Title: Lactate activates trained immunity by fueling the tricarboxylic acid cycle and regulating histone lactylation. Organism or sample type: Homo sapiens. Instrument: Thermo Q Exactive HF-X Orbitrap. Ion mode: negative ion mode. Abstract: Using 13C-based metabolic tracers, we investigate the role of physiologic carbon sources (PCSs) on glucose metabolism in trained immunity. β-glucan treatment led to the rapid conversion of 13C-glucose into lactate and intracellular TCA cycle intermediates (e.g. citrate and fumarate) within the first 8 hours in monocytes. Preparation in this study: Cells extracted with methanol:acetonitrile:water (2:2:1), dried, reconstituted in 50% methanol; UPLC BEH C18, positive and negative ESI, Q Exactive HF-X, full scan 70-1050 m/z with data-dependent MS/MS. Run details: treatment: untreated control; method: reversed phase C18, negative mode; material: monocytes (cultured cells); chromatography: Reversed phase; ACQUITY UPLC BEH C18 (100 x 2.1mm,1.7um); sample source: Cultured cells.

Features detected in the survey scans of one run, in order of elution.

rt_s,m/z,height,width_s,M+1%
49,306.1176,5.1e4,6,-
49,341.1008,2.2e4,5,-
49,330.0789,1.3e4,4,-
49,195.1072,1.2e4,8,-
49,174.9474,6.5e3,11,-
49,334.0763,4.9e3,5,-
50,174.0025,1.1e4,5,-
50,338.1827,7.2e3,4,-
50,251.0776,5.7e3,5,-
52,173.0096,5.0e4,9,9
52,352.1224,1.4e4,7,-
52,357.0559,1.1e4,4,-
52,221.0127,8.8e3,7,-
52,262.9900,6.7e3,3,-
52,389.1210,6.4e3,3,-
53,265.0193,4.1e4,4,9
53,245.0305,5.1e3,9,-
53,392.1140,5.0e3,8,-
53,381.0672,3.9e3,4,-
53,274.1775,1.0e4,7,-
53,165.0408,5.7e3,6,-
53,256.0597,4.9e3,8,-
54,278.9697,1.2e4,4,-
54,199.0729,1.0e4,13,-
54,280.9667,8.9e3,3,-
54,170.0212,4.2e3,7,-
55,172.0620,1.6e4,9,-
55,185.0096,4.4e3,6,-
55,199.0252,4.1e4,3,-
55,173.0460,6.8e3,14,-
56,278.9388,1.0e4,14,-
56,183.9913,6.0e3,8,-
57,190.0725,7.4e3,5,-
57,257.0436,6.3e3,8,-
58,160.0619,1.7e4,9,-
58,228.0994,1.5e4,8,-
58,187.1093,1.2e4,9,-
58,236.0040,1.1e4,11,-
58,155.0353,9.9e3,14,-
58,244.1669,6.7e3,8,-
58,251.9780,4.8e3,11,-
58,195.0524,4.2e3,3,-
58,210.0444,4.0e3,4,-
58,196.0289,2.8e4,5,-
58,294.0848,4.3e3,7,-
59,184.0732,5.0e4,7,6
59,177.0409,4.9e3,21,-
59,218.0974,4.7e3,6,-
59,189.0344,9.6e3,7,-
59,171.0304,5.3e3,8,-
59,219.0448,4.4e3,6,-
60,382.1013,3.1e4,5,14
60,201.1361,2.0e4,10,-
60,330.0520,1.5e4,10,-
60,165.0198,7.6e3,9,-
60,223.0757,5.6e3,4,-
60,322.0469,5.5e3,5,-
60,278.1248,4.6e3,4,-
60,341.0162,5.8e4,12,-
60,194.0496,5.2e4,9,-
60,203.0501,4.0e4,5,-
60,362.0420,2.4e4,4,13
60,248.1143,2.0e4,4,13
60,192.0341,9.9e3,18,-
60,355.0839,6.9e3,5,-
60,175.0616,5.2e3,9,-
60,369.1535,5.1e3,10,-
60,173.0209,4.2e3,4,-
61,194.0133,4.8e4,4,11
61,180.0341,3.5e4,5,14
61,156.0671,9.1e3,22,-
61,182.0133,8.1e3,4,-
61,226.0473,7.5e3,4,-
61,177.0232,7.3e3,7,-
61,167.0024,6.1e3,4,-
61,332.0676,5.7e3,4,-
61,233.0605,4.6e3,7,-
61,267.0805,4.2e3,18,-
61,269.0531,4.0e3,5,-
61,153.0671,3.9e3,11,-
62,190.0184,2.0e4,5,-
62,253.1309,1.6e4,6,15
62,272.1143,1.5e4,5,-
62,267.0649,8.9e3,5,-
62,190.0726,8.1e3,6,-
62,205.0656,5.0e3,5,-
62,342.0519,4.9e3,6,-
62,309.0261,4.0e3,7,-
62,267.0988,8.6e3,5,-
62,274.1493,5.8e3,17,-
62,158.0463,4.0e3,18,-
63,226.0837,7.6e3,6,-
63,232.0830,5.7e3,13,-
63,197.0935,4.1e3,8,-
64,214.0222,2.9e4,14,-
64,204.0340,1.9e4,6,-
64,193.9955,1.8e4,6,-
64,236.0237,1.3e4,9,-
64,163.0404,9.3e3,9,-
64,266.0343,8.5e3,7,-
64,308.1256,5.1e3,3,-
64,170.0464,4.7e3,12,-
64,227.1041,4.7e3,11,-
64,203.0929,4.1e3,8,-
64,247.0397,4.0e3,5,-
64,181.0642,3.9e3,5,-
64,383.1150,3.8e3,11,-
64,276.0411,4.0e4,16,-
64,328.0350,3.2e4,4,-
64,232.0288,2.8e4,7,-
64,154.9989,2.7e4,8,-
64,216.0881,2.5e4,7,-
64,309.0471,2.1e4,8,-
64,191.0202,2.0e4,38,-
64,222.0445,1.9e4,16,-
64,325.0212,1.8e4,8,-
64,244.1306,1.7e4,7,-
64,234.9563,1.6e4,7,-
64,238.0759,1.6e4,14,-
64,280.0864,9.7e3,15,-
64,251.1041,8.8e3,6,-
64,262.0393,7.6e3,17,-
64,238.0394,7.5e3,9,-
64,259.1302,6.8e3,9,-
64,270.9757,6.5e3,7,-
64,356.0677,6.2e3,6,-
64,224.0567,6.0e3,8,-
64,188.0569,5.4e3,14,-
64,204.0516,5.3e3,4,-
64,254.0343,4.8e3,7,-
64,190.8888,4.3e3,15,-
64,157.0510,4.2e3,17,-
64,164.0358,4.1e3,11,-
64,263.0710,4.1e3,6,-
64,164.0722,4.1e3,34,-
64,293.0521,4.0e3,7,-
65,362.0783,5.8e4,7,-
65,217.1197,4.2e4,13,11
65,244.1193,2.5e4,6,14
65,213.1249,2.5e4,9,12
65,258.1461,1.9e4,10,-
65,276.0914,1.3e4,15,-
65,150.5154,1.1e4,7,-
65,151.5401,1.1e4,8,-
65,270.9852,8.8e3,9,-
65,240.0550,8.0e3,6,-
65,308.1144,7.4e3,7,-
65,384.0627,6.9e3,6,-
65,219.0812,5.4e3,7,-
65,198.0775,5.3e3,4,-
65,187.0616,5.0e3,10,-
65,286.9593,4.6e3,11,-
65,368.1219,4.1e3,7,-
65,264.9894,4.1e3,7,-
66,223.0761,3.3e4,7,7
66,249.0034,1.6e4,8,-
66,241.0834,1.0e4,9,-
66,342.0194,7.8e3,12,-
66,238.0836,6.3e3,7,-
66,343.0142,4.1e3,12,-
66,353.0490,4.0e3,8,-
67,151.0164,2.8e4,6,-
67,296.9568,2.3e4,8,-
67,375.1099,1.3e4,6,-
67,208.0652,1.1e4,5,-
67,280.9844,9.3e3,9,-
67,326.0455,8.5e3,11,-
67,245.1146,7.4e3,9,-
67,388.0939,6.4e3,11,-
67,240.0551,1.0e4,5,-
67,363.0817,7.0e3,7,-
67,184.9878,4.4e3,9,-
67,212.0488,4.4e3,7,-
67,265.0067,4.4e3,8,-
67,342.0883,4.1e3,10,-
67,374.0783,4.1e3,9,-
67,276.8991,3.8e3,5,-
67,387.0126,3.8e3,5,-
68,197.0320,3.4e4,12,-
68,183.0163,2.7e4,9,-
68,159.0667,9.0e3,33,-
69,385.0653,4.4e3,3,-
69,181.0008,9.8e3,15,-
69,372.0175,5.5e3,7,-
69,186.0234,4.2e3,13,-
70,382.0463,1.2e4,7,-
70,260.0455,9.5e3,12,-
70,203.0566,9.5e3,18,-
70,264.0662,9.4e3,10,-
70,182.0544,8.3e3,7,-
70,354.0521,7.3e3,10,-
71,202.0184,3.9e4,8,8
71,169.0875,6.9e3,9,-
71,213.0773,6.4e3,7,-
72,276.0180,3.6e4,13,-
72,176.0392,2.5e4,28,-
72,395.0965,2.1e4,9,14
72,178.0514,1.0e4,86,-
72,261.1538,9.8e3,14,-
72,284.0449,8.6e3,15,-
72,341.0398,7.8e3,6,-
72,198.0752,6.3e3,13,-
72,351.0356,4.5e3,14,-
72,204.0882,4.2e3,8,-
72,370.9754,4.2e3,5,-
73,368.0777,3.5e4,6,12
73,258.1350,3.3e4,24,13
73,361.1075,1.6e4,11,13
73,200.0569,1.2e4,8,-
73,218.0974,1.0e4,16,-
73,152.0357,5.2e3,19,-
73,248.0236,4.5e3,16,-
74,244.0597,5.0e3,7,-
74,220.0351,4.1e3,5,-
74,214.0726,4.1e3,11,-
74,245.0664,8.5e3,7,-
74,232.9322,5.2e3,46,-
75,208.9350,1.5e4,6,-
75,374.1576,9.7e3,7,23
76,364.1264,9.8e3,9,-
76,312.1094,4.1e3,12,-
76,221.0284,3.9e3,11,-
77,265.9891,4.5e3,12,-
77,162.8396,1.1e4,13,-
77,218.0978,9.2e3,9,-
78,235.9539,4.4e3,13,-
78,173.1048,1.1e4,2,-
78,255.9603,6.4e3,7,-
79,282.1026,8.5e3,21,21
80,238.8705,4.4e4,12,-
80,206.0133,1.7e4,9,8
80,255.0482,4.6e3,9,-
81,208.9351,2.6e4,5,-
81,269.0531,4.9e3,8,-
82,241.8708,5.6e3,9,-
83,268.0499,5.7e4,8,-
83,231.1354,1.9e4,12,14
83,208.0654,1.1e4,11,-
83,211.0441,3.9e3,15,-
83,306.0657,5.9e3,12,-
84,217.1198,1.6e4,15,13
86,212.0404,2.5e4,17,-
86,245.0869,5.2e3,14,-
86,316.0809,5.1e3,10,-
86,196.0112,4.3e3,13,-
86,353.0491,4.0e3,10,-
86,247.0761,4.0e3,14,-
87,218.0973,1.5e4,6,-
87,218.1220,4.7e3,3,-
87,272.8829,4.1e3,17,-
87,256.0775,1.8e4,10,-
87,343.1188,4.1e3,11,-
88,254.0805,5.7e4,11,-
88,219.1010,9.6e3,11,-
88,345.9738,8.8e3,9,-
88,272.0231,6.6e3,8,-
89,321.0814,2.5e4,9,7
89,343.9768,1.2e4,9,-
89,308.0000,4.7e3,10,-
89,244.1001,4.1e3,5,-
89,188.9336,8.6e3,109,-
89,255.0838,5.6e3,10,-
89,210.0388,4.1e3,14,-
90,245.0128,2.5e4,5,-
90,160.8425,1.7e4,24,-
90,191.9323,5.9e3,35,-
90,151.0616,4.5e3,9,-
90,392.0694,2.0e4,10,10
90,210.0506,4.0e3,13,-
91,196.8948,6.1e3,26,-
91,187.1093,2.4e4,2,-
92,246.0177,1.1e4,8,-
92,200.9868,4.1e3,33,-
92,290.8937,4.3e3,17,-
92,159.0111,3.8e3,7,-
93,212.0489,5.5e3,17,-
93,267.0654,8.9e3,33,-
94,238.8705,5.9e4,14,-
94,208.9351,5.4e4,13,-
94,236.0602,4.2e4,29,-
94,384.0101,1.9e4,14,-
94,264.0915,8.4e3,15,-
95,154.9479,2.5e4,20,-
95,173.9580,1.8e4,19,-
95,330.9195,6.8e3,28,-
95,166.0514,1.5e4,25,9
95,151.0616,4.3e3,10,-
96,277.0503,5.8e3,12,-
96,343.9956,5.0e3,25,-
96,276.0915,4.6e3,4,-
96,230.8824,4.0e3,19,-
97,267.0658,1.0e4,6,-
97,267.0610,5.1e3,5,-
97,218.9638,2.6e4,39,-
97,275.0235,1.5e4,5,-
97,224.0569,7.1e3,4,-
97,217.0655,4.9e3,6,-
97,269.9791,4.2e3,20,-
97,316.8481,3.8e3,23,-
98,201.1250,3.6e4,8,-
98,226.0395,5.7e3,29,-
98,197.9584,4.1e3,17,-
98,194.9058,6.6e3,38,-
99,320.8870,4.4e3,31,-
99,238.0395,1.0e4,15,-
99,169.9923,8.5e3,23,-
99,217.0655,5.6e3,2,-
99,287.0712,4.1e3,8,-
99,202.1283,3.8e3,6,-
99,236.8708,3.3e4,40,-
99,168.0671,1.9e4,11,-
100,299.0639,1.2e4,6,-
101,170.0244,4.2e3,18,-
101,217.0656,5.9e3,4,-
102,237.8716,5.6e4,40,-
102,288.9864,1.4e4,28,-
102,214.9497,7.3e3,29,-
102,236.9884,5.8e3,30,-
102,261.0554,5.1e3,26,-
102,318.8488,4.7e3,26,-
102,315.8490,4.4e3,21,-
102,275.9356,4.3e3,27,-
102,257.1148,4.1e3,13,-
102,242.8731,3.5e4,39,-
102,270.9757,1.4e4,26,-
102,336.8990,1.2e4,23,-
102,227.0678,1.2e4,9,-
102,188.0028,6.1e3,19,-
103,236.0602,4.6e4,12,-
103,231.9320,4.0e4,47,-
103,187.1093,3.7e4,16,9
103,239.8718,3.6e4,40,-
103,208.0289,3.5e4,28,7
103,187.9423,2.2e4,46,-
103,263.0444,1.6e4,9,13
103,202.1089,1.2e4,22,-
103,232.9251,8.7e3,34,-
103,273.0732,6.7e3,9,-
103,196.9214,4.7e3,11,-
103,234.8725,5.2e4,40,-
103,262.1301,2.7e4,22,15
103,276.9319,1.3e4,34,-
103,258.9214,8.7e3,35,-
103,303.0660,6.3e3,16,-
103,200.9534,4.5e3,20,-
103,267.0480,4.0e3,5,-
104,151.0616,3.9e3,5,-
105,237.0636,4.9e3,12,-
105,286.9124,4.6e3,22,-
106,194.0497,3.5e4,25,-
106,209.9346,7.7e3,26,-
107,231.0448,1.8e4,18,-
107,280.0499,1.5e4,43,13
107,292.1405,7.6e3,22,-
107,174.0412,5.2e3,34,-
108,326.1115,1.1e4,42,11
108,267.0654,1.6e4,15,-
108,151.0615,3.8e3,3,-
108,246.0445,3.1e4,17,-
110,290.0709,4.5e3,15,-
110,327.1039,4.1e3,35,-
111,250.0394,9.5e3,31,-
111,365.0917,5.9e3,18,-
111,274.1492,5.6e3,11,-
111,201.1249,3.0e4,12,-
111,392.0890,2.7e4,23,-
111,210.9321,2.6e4,27,-
111,309.1131,2.2e4,26,-
111,248.0601,1.6e4,22,13
111,230.0132,1.4e4,12,16
111,218.0496,1.1e4,17,-
111,306.0510,7.5e3,14,-
111,244.0289,6.5e3,20,-
111,278.0344,5.8e3,15,-
111,216.0339,5.2e3,20,-
112,208.0620,4.3e3,9,-
112,265.0584,3.8e3,11,-
113,236.0602,5.3e4,6,-
113,204.0340,4.6e4,6,7
113,229.0292,4.4e3,8,-
114,171.0668,8.7e3,60,-
114,265.1490,8.2e3,22,-
114,202.0184,7.2e3,11,-
114,268.0499,7.9e3,6,-
114,293.0703,4.9e3,21,-
114,151.0075,4.7e3,35,-
115,284.0723,4.9e3,5,-
115,267.0477,4.1e3,4,-
116,154.9479,2.9e4,21,-
117,151.0518,7.4e3,7,-
117,161.0460,2.8e4,6,-
117,334.8627,1.6e4,11,12
117,288.7669,5.7e3,8,-
117,164.8915,3.7e4,10,3
117,324.7988,1.5e4,8,-
117,322.8018,8.1e3,8,-
117,222.8977,6.5e3,11,-
118,267.0651,3.0e4,13,-
118,338.8569,7.3e3,11,-
119,326.7959,1.3e4,8,-
